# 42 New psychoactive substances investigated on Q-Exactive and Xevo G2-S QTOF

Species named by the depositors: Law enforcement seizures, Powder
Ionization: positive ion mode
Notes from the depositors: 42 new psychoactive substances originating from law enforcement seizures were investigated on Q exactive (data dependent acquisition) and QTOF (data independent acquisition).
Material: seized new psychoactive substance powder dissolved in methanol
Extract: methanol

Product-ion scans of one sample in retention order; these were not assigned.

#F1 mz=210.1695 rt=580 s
m/z (Th):
84.960 85.964 88.953 102.971 120.981 125.986 143.997
Relative intensity:
100 4 8 18 4 13 25

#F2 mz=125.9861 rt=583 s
m/z (Th):
81.071 83.062 84.961 106.067 124.041 124.078 124.089
Relative intensity:
12 5 11 11 4 33 100

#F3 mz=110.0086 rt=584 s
m/z (Th):
55.055 67.055 69.046 70.066 81.071 108.082
Relative intensity:
7 15 36 7 12 100

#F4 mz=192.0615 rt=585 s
m/z (Th):
59.050 82.015 86.994 100.025 105.004 110.010 118.035 128.019 129.022 130.018 146.030 151.035
Relative intensity:
15 5 8 13 7 12 5 100 16 11 22 9

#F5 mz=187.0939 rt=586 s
m/z (Th):
84.961 88.022 93.071 102.972 107.087 121.967 122.963 123.965 125.097 135.081 144.984 149.098 153.091 159.072 164.983 167.108 171.104 187.095
Relative intensity:
51 33 15 9 31 43 9 16 6 8 7 7 40 18 100 8 23 66

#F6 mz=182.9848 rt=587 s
m/z (Th):
84.960 93.071 95.087 98.985 99.046 102.972 103.077 107.087 113.964 121.103 123.082 125.061 125.988 127.016 131.975 143.997 155.049 165.093
Relative intensity:
100 6 12 66 6 19 5 12 33 12 19 10 7 25 21 24 13 17

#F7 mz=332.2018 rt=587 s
m/z (Th):
98.985 135.081 150.069 165.093 177.091 177.130 192.114 193.121 207.138 208.142 332.202
Relative intensity:
13 8 6 5 10 5 48 6 100 16 30

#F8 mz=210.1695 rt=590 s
m/z (Th):
84.960 88.953 102.971 120.981 125.986 143.997 162.007
Relative intensity:
100 10 17 4 14 22 4

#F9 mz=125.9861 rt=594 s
m/z (Th):
81.071 84.961 106.067 124.041 124.078 124.089
Relative intensity:
15 8 9 4 25 100

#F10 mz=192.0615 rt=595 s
m/z (Th):
59.050 82.014 86.994 100.025 105.005 110.010 118.037 128.019 129.022 130.017 146.030 151.035
Relative intensity:
15 6 7 15 7 12 4 100 16 11 22 9

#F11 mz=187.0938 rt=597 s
m/z (Th):
81.071 84.960 88.023 93.071 102.972 107.087 109.066 121.968 122.963 123.966 135.082 149.098 153.091 159.072 164.983 167.109 171.103 187.094
Relative intensity:
9 68 37 10 9 28 9 36 22 24 22 12 52 26 100 13 17 71

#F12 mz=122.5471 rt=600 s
m/z (Th):
56.966 70.014 79.019 79.055 81.071 83.062 88.024 92.117 96.046 97.030 106.067
Relative intensity:
28 6 83 4 6 16 100 6 5 12 32

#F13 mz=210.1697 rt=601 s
m/z (Th):
84.960 88.953 102.971 120.983 125.986 143.997
Relative intensity:
100 8 17 4 13 25

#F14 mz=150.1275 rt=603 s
m/z (Th):
59.050 82.015 86.994 89.060 100.025 105.004 110.011 118.035 123.015 128.019 129.022 134.062 146.032 148.114 150.128
Relative intensity:
3 7 10 75 29 15 6 12 3 56 5 6 14 4 100

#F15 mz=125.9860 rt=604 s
m/z (Th):
81.071 84.961 106.067 124.078 124.089
Relative intensity:
16 6 8 26 100

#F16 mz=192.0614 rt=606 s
m/z (Th):
59.050 82.015 86.994 100.025 105.005 110.010 118.035 128.019 129.022 130.019 146.030 151.035
Relative intensity:
15 6 8 17 9 13 6 100 16 10 22 8

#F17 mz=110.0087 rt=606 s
m/z (Th):
67.055 69.046 70.067 81.071 108.081
Relative intensity:
30 13 10 7 100

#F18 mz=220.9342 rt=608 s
m/z (Th):
59.050 64.906 84.961 87.045 90.973 90.978 101.061 133.902 137.925 145.943 158.014 211.917
Relative intensity:
11 5 8 100 6 36 6 6 6 6 7 7

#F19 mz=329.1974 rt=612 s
m/z (Th):
90.977 98.985 121.066 220.938
Relative intensity:
18 100 16 10

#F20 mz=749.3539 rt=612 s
m/z (Th):
121.065 192.115 207.138 213.996 283.063 342.207 343.210 344.222 374.081 376.079 389.105 390.108 404.128 405.132 406.144 407.147 408.142 447.169
Relative intensity:
21 5 20 7 6 27 5 6 21 5 25 8 47 9 100 21 20 6

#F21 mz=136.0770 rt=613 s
m/z (Th):
50.056 71.030 72.029 73.066 80.036 83.039 91.056 128.952 134.098 136.076
Relative intensity:
4 100 12 6 31 11 29 5 7 43

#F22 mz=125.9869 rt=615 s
m/z (Th):
84.961 106.067 124.078 124.087
Relative intensity:
8 9 19 100

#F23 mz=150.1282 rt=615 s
m/z (Th):
68.984 82.015 86.994 89.060 100.025 105.004 110.010 118.035 128.019 129.022 134.060 135.106 146.030 148.114 150.128
Relative intensity:
5 5 8 63 21 14 5 12 60 5 6 4 14 4 100

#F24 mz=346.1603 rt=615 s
m/z (Th):
91.055 93.071 109.066 121.065 122.068 207.138 344.222
Relative intensity:
15 8 5 100 13 9 28

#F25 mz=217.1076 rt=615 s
m/z (Th):
89.061 92.951 111.045 155.070 163.113 173.081 178.097 181.125 199.099 215.126 217.106
Relative intensity:
5 4 25 36 4 38 4 14 4 100 77

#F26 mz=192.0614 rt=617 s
m/z (Th):
59.050 82.014 86.993 100.025 105.004 110.009 118.035 128.019 129.020 130.018 146.030 151.035
Relative intensity:
15 9 12 20 11 14 6 100 16 12 21 10

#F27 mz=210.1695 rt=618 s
m/z (Th):
84.960 88.953 102.971 120.983 125.986 143.997
Relative intensity:
100 9 18 4 14 24

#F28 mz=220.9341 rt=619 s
m/z (Th):
57.022 57.941 59.050 62.088 84.961 87.045 90.978 180.103
Relative intensity:
5 5 12 7 9 100 36 7

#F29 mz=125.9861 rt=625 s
m/z (Th):
81.071 83.062 84.961 106.067 124.078 124.089
Relative intensity:
10 5 5 14 24 100

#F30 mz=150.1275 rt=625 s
m/z (Th):
59.051 73.066 82.015 86.994 87.045 89.060 100.025 105.004 110.010 118.035 128.019 134.061 146.030 148.114 150.128
Relative intensity:
4 3 6 8 3 67 20 10 4 7 50 7 10 6 100

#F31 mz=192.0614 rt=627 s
m/z (Th):
59.050 82.014 86.994 100.025 105.004 110.010 118.035 128.019 129.022 130.019 146.030 151.035
Relative intensity:
14 7 7 17 8 12 5 100 16 11 21 10

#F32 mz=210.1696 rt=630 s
m/z (Th):
84.960 88.953 102.971 120.981 125.986 143.997
Relative intensity:
100 9 17 4 14 24

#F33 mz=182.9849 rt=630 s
m/z (Th):
84.961 95.087 98.985 102.972 107.087 113.964 120.982 121.103 123.081 125.061 125.988 127.016 131.975 137.098 143.999 149.098 155.049 165.093
Relative intensity:
100 19 93 20 7 35 7 8 36 17 17 30 14 8 22 8 8 17

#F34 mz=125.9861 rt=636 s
m/z (Th):
81.071 106.067 124.078 124.089
Relative intensity:
10 10 24 100

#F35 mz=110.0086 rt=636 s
m/z (Th):
55.055 67.055 69.046 70.066 81.071 108.082
Relative intensity:
7 30 38 38 9 100

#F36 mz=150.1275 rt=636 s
m/z (Th):
59.050 82.015 86.993 89.060 100.025 105.004 110.010 118.037 128.019 129.022 134.062 146.030 148.114 150.128
Relative intensity:
3 5 8 59 20 13 5 7 49 5 5 14 6 100

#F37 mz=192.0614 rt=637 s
m/z (Th):
59.050 82.014 86.993 100.025 105.004 110.010 118.035 128.019 129.021 130.019 146.030 151.035
Relative intensity:
14 5 8 15 7 11 4 100 15 11 24 11

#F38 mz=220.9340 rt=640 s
m/z (Th):
54.911 59.050 84.961 87.045 90.973 90.978 134.835 211.177
Relative intensity:
5 13 14 100 7 40 7 7

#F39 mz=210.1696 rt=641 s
m/z (Th):
84.960 88.953 102.971 120.981 125.986 143.997
Relative intensity:
100 10 17 5 16 22

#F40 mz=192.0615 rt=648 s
m/z (Th):
59.050 82.015 86.994 100.025 105.004 110.009 118.035 128.019 129.020 130.017 146.030 147.033 151.035
Relative intensity:
15 5 7 15 7 12 4 100 17 12 22 4 11

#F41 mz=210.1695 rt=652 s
m/z (Th):
84.960 88.953 102.971 120.981 125.986 143.997
Relative intensity:
100 9 17 5 15 25

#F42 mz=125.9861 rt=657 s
m/z (Th):
81.071 106.067 124.078 124.089
Relative intensity:
8 10 21 100

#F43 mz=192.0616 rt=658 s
m/z (Th):
59.050 82.015 86.993 100.025 105.004 110.009 118.035 128.020 129.022 130.017 146.030 151.036
Relative intensity:
16 9 11 24 11 13 6 100 17 11 21 10

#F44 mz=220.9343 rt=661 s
m/z (Th):
59.050 79.098 84.961 87.046 90.978 122.844 158.974
Relative intensity:
11 5 6 100 12 6 11

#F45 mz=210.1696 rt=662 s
m/z (Th):
59.050 84.960 88.953 102.971 120.983 125.986 143.997
Relative intensity:
5 100 8 18 5 12 27

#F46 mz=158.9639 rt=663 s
m/z (Th):
59.050 72.046 72.082 90.977 95.087 98.942 100.113 102.093 114.056 121.934 157.135
Relative intensity:
7 26 30 100 26 5 8 10 10 6 10

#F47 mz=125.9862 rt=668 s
m/z (Th):
81.071 106.067 124.078 124.089
Relative intensity:
9 4 18 100

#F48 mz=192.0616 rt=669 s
m/z (Th):
59.050 68.984 82.014 86.994 100.025 105.004 110.010 118.035 128.019 129.022 130.018 146.030 151.035
Relative intensity:
18 4 8 12 22 12 13 8 100 16 11 23 14

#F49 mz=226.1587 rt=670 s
m/z (Th):
90.977 95.087 109.103 113.965 117.980 158.966 161.971 226.159
Relative intensity:
100 10 4 4 14 10 10 71

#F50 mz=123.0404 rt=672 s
m/z (Th):
79.019 79.056 81.071 83.062 88.025 106.066 107.074
Relative intensity:
44 50 32 57 56 100 36

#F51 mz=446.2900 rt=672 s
m/z (Th):
91.055 92.115 93.071 121.065 122.070 207.141 265.720 281.105 356.227 428.289 446.290
Relative intensity:
17 9 10 100 6 29 5 7 7 9 41

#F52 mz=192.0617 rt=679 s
m/z (Th):
59.050 68.984 82.015 86.993 100.025 105.004 110.010 118.037 119.051 128.019 129.022 130.019 146.030 151.035 166.088
Relative intensity:
39 4 8 10 21 12 14 5 5 100 14 12 18 16 4

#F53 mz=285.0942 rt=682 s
m/z (Th):
63.001 109.103 190.854 253.072 267.086 268.065 268.091 268.265 269.099 283.276 285.095
Relative intensity:
4 5 4 47 7 6 100 12 19 5 81

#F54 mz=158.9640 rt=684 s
m/z (Th):
55.055 58.897 59.050 72.046 72.082 90.977 92.118 95.087 97.067 111.082 114.057 114.067 115.910
Relative intensity:
7 6 7 14 9 100 14 10 10 8 7 8 7

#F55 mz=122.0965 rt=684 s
m/z (Th):
79.056 122.097
Relative intensity:
1 100

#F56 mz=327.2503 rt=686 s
m/z (Th):
95.051 98.985 107.051 174.995 293.215 327.252
Relative intensity:
5 100 8 13 11 20

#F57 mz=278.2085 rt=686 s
m/z (Th):
57.071 95.050 149.023 150.028 239.090
Relative intensity:
11 4 100 7 15

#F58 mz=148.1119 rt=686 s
m/z (Th):
64.929 105.955 123.965 135.106 148.112
Relative intensity:
17 5 100 5 47

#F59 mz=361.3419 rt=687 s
m/z (Th):
71.087 81.071 90.977 95.087 97.103 112.111 149.024 158.966 226.952 263.241 280.265 296.728 298.275 319.228 321.244 329.196
Relative intensity:
8 6 100 6 6 6 5 43 36 7 5 5 32 7 8 5

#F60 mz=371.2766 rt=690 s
m/z (Th):
78.036 98.985 254.251 273.003 332.221 371.277
Relative intensity:
5 5 8 6 39 100
